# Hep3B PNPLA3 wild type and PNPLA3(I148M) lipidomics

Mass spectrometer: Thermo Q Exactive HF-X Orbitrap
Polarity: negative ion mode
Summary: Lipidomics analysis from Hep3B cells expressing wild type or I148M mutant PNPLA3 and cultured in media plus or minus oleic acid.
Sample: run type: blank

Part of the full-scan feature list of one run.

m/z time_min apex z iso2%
686.5092 23.75 2.8e4 - -
401.9256 23.75 2.8e4 - -
846.8736 23.75 2.6e4 - -
732.6252 23.77 6.5e4 - -
717.6112 23.77 4.1e4 - -
341.3060 23.77 3.5e4 - -
804.8246 23.77 2.8e4 - -
439.8885 23.77 2.6e4 - -
688.9576 23.78 3.7e4 - -
472.4072 23.78 3.5e4 - -
575.4343 23.78 3.1e4 - -
578.8687 23.78 3.0e4 - -
280.8982 23.78 2.6e4 - -
664.6697 23.78 2.5e4 - -
285.2072 23.78 2.3e4 - -
383.3532 23.80 6.9e4 - -
248.8881 23.80 4.8e4 - -
501.4404 23.80 4.1e4 - -
775.7914 23.80 4.0e4 - -
862.5948 23.80 3.9e4 - -
230.9859 23.80 3.5e4 - -
801.8443 23.80 3.2e4 - -
708.8991 23.81 4.2e4 - -
261.0103 23.81 3.9e4 - -
368.9077 23.81 3.4e4 - -
815.6467 23.81 2.8e4 - -
780.7527 23.81 2.7e4 - -
207.0885 23.81 2.7e4 - -
636.6387 23.83 4.9e4 - -
499.4179 23.83 3.9e4 - -
458.3917 23.83 3.7e4 - -
371.0450 23.83 2.8e4 - -
245.9006 23.83 2.6e4 - -
770.5748 23.84 6.6e4 - -
774.6440 23.84 2.9e4 - -
672.8609 23.84 2.9e4 - -
566.9026 23.84 2.7e4 - -
330.0360 23.84 2.7e4 - -
229.1079 23.84 2.4e4 - -
248.9450 23.86 5.3e4 - -
873.9007 23.86 4.2e4 - -
613.5666 23.86 4.0e4 - -
595.5674 23.86 3.7e4 - -
761.7759 23.86 3.7e4 - -
355.3220 23.86 3.5e4 - -
437.4001 23.86 3.2e4 - -
630.8831 23.86 2.2e4 - -
1154.0352 23.87 3.3e4 - -
482.3355 23.87 3.1e4 - -
451.4159 23.87 3.0e4 - -
751.7168 23.88 6.6e4 - -
741.5696 23.88 4.7e4 - -
297.1621 23.88 4.1e4 - -
206.9723 23.88 3.6e4 - -
1097.8593 23.88 3.1e4 - -
542.4859 23.90 6.1e4 - -
429.3570 23.90 4.4e4 - -
623.5991 23.90 3.9e4 - -
387.0111 23.90 3.6e4 - -
664.6699 23.90 3.5e4 - -
297.0591 23.90 3.2e4 - -
507.4779 23.90 3.2e4 - -
207.0657 23.90 2.6e4 - -
326.1876 23.91 4.0e4 - -
1098.9733 23.91 3.4e4 - -
317.0058 23.91 3.0e4 - -
577.5568 23.91 2.6e4 - -
284.8668 23.91 2.4e4 - -
599.5072 23.93 3.7e4 - -
1127.0069 23.93 3.1e4 - -
358.9331 23.93 2.4e4 - -
691.5547 23.93 2.3e4 - -
1069.9396 23.94 2.9e4 - -
443.3728 23.94 2.6e4 - -
213.9106 23.96 7.3e4 - -
825.6323 23.96 4.5e4 - -
242.9944 23.96 4.3e4 - -
226.9110 23.96 4.0e4 - -
569.4942 23.97 4.1e4 - -
659.4541 23.97 3.9e4 - -
655.5706 23.97 2.5e4 - -
226.9851 23.97 2.3e4 - -
482.3359 23.99 3.7e4 - -
201.9403 23.99 3.5e4 - -
816.6072 23.99 3.4e4 - -
549.5254 23.99 3.2e4 - -
643.5342 23.99 2.5e4 - -
296.8930 24.00 5.1e4 - -
384.9211 24.00 3.7e4 - -
693.6521 24.00 3.4e4 - -
387.0111 24.00 3.0e4 - -
317.2316 24.00 2.4e4 - -
217.0127 24.00 2.0e4 - -
743.6319 24.02 5.2e4 - -
265.1480 24.02 4.9e4 - -
653.6089 24.02 4.4e4 - -
522.9859 24.02 3.5e4 - -
456.4141 24.02 3.4e4 - -
479.4472 24.02 3.3e4 - -
771.5776 24.02 2.5e4 - -
364.8801 24.02 2.4e4 - -
247.8194 24.02 2.3e4 - -
630.8832 24.02 2.3e4 - -
248.8865 24.03 4.8e4 - -
724.8734 24.03 4.3e4 - -
859.8854 24.03 3.9e4 - -
229.1442 24.03 3.4e4 - -
215.1287 24.03 3.0e4 - -
823.6234 24.05 3.5e4 - -
506.9815 24.05 2.4e4 - -
249.0342 24.06 4.8e4 - -
469.4260 24.06 4.1e4 - -
257.0519 24.06 3.9e4 - -
845.8695 24.06 3.7e4 - -
701.6160 24.06 3.6e4 - -
674.9344 24.06 3.3e4 - -
498.9191 24.06 2.5e4 - -
1079.8590 24.08 4.6e4 - -
733.7449 24.08 3.5e4 - -
546.9250 24.08 3.2e4 - -
708.8997 24.08 3.1e4 - -
330.0362 24.08 2.9e4 - -
289.2006 24.08 2.7e4 - -
535.4354 24.08 2.0e4 - -
507.4784 24.09 4.8e4 - -
359.0707 24.09 3.3e4 - -
651.6301 24.09 2.9e4 - -
287.8664 24.09 2.0e4 - -
650.6542 24.11 3.5e4 - -
627.5401 24.11 3.5e4 - -
226.9651 24.12 6.4e4 - -
235.9305 24.12 4.8e4 - -
368.9077 24.12 2.9e4 - -
426.9204 24.12 2.8e4 - -
483.4694 24.12 2.8e4 - -
626.5800 24.12 2.7e4 - -
800.6133 24.12 2.6e4 - -
451.4157 24.12 2.4e4 - -
297.0591 24.14 3.7e4 - -
759.7974 24.14 3.1e4 - -
355.3221 24.14 3.0e4 - -
207.0884 24.14 2.7e4 - -
562.8946 24.14 2.1e4 - -
825.6319 24.15 4.2e4 - -
1098.9763 24.15 4.2e4 - -
1044.8560 24.15 3.5e4 - -
831.8536 24.15 3.5e4 - -
358.9331 24.15 2.4e4 - -
510.8813 24.16 4.3e4 - -
705.5736 24.16 3.8e4 - -
598.5495 24.16 3.6e4 - -
271.2281 24.16 3.0e4 - -
804.8269 24.16 2.8e4 - -
486.0033 24.16 2.7e4 - -
493.4629 24.18 4.2e4 - -
443.3728 24.18 3.5e4 - -
720.5900 24.19 6.8e4 - -
407.1686 24.19 3.7e4 - -
585.3435 24.19 3.7e4 - -
511.5007 24.19 2.1e4 - -
249.0301 24.21 4.3e4 - -
215.1286 24.21 2.9e4 - -
209.9263 24.21 2.2e4 - -
242.9945 24.22 4.6e4 - -
608.6072 24.22 4.0e4 - -
543.4449 24.22 3.8e4 - -
521.4941 24.24 5.1e4 - -
497.4581 24.24 4.0e4 - -
245.9008 24.24 3.1e4 - -
319.0234 24.24 3.0e4 - -
275.0762 24.24 2.2e4 - -
248.8901 24.25 4.4e4 - -
503.9355 24.25 3.6e4 - -
512.4767 24.25 2.7e4 - -
1018.8397 24.27 4.3e4 - -
505.9396 24.27 3.2e4 - -
549.5253 24.27 2.4e4 - -
1097.8607 24.28 4.3e4 - -
333.9381 24.28 4.0e4 - -
302.8299 24.28 3.6e4 - -
724.9156 24.28 3.2e4 - -
341.3060 24.28 2.9e4 - -
604.8719 24.28 2.6e4 - -
210.9161 24.30 4.6e4 - -
807.7799 24.30 3.8e4 - -
627.5391 24.30 3.4e4 - -
288.8650 24.30 2.8e4 - -
257.1761 24.30 2.6e4 - -
430.9287 24.31 3.1e4 - -
230.9860 24.31 3.0e4 - -
228.9937 24.31 2.0e4 - -
312.1720 24.33 4.1e4 - -
525.4514 24.34 3.6e4 - -
443.3726 24.34 3.6e4 - -
817.8400 24.34 2.8e4 - -
497.4396 24.36 6.0e4 - -
711.6538 24.36 4.6e4 - -
585.3434 24.36 3.5e4 - -
678.6845 24.36 3.1e4 - -
225.8970 24.36 2.9e4 - -
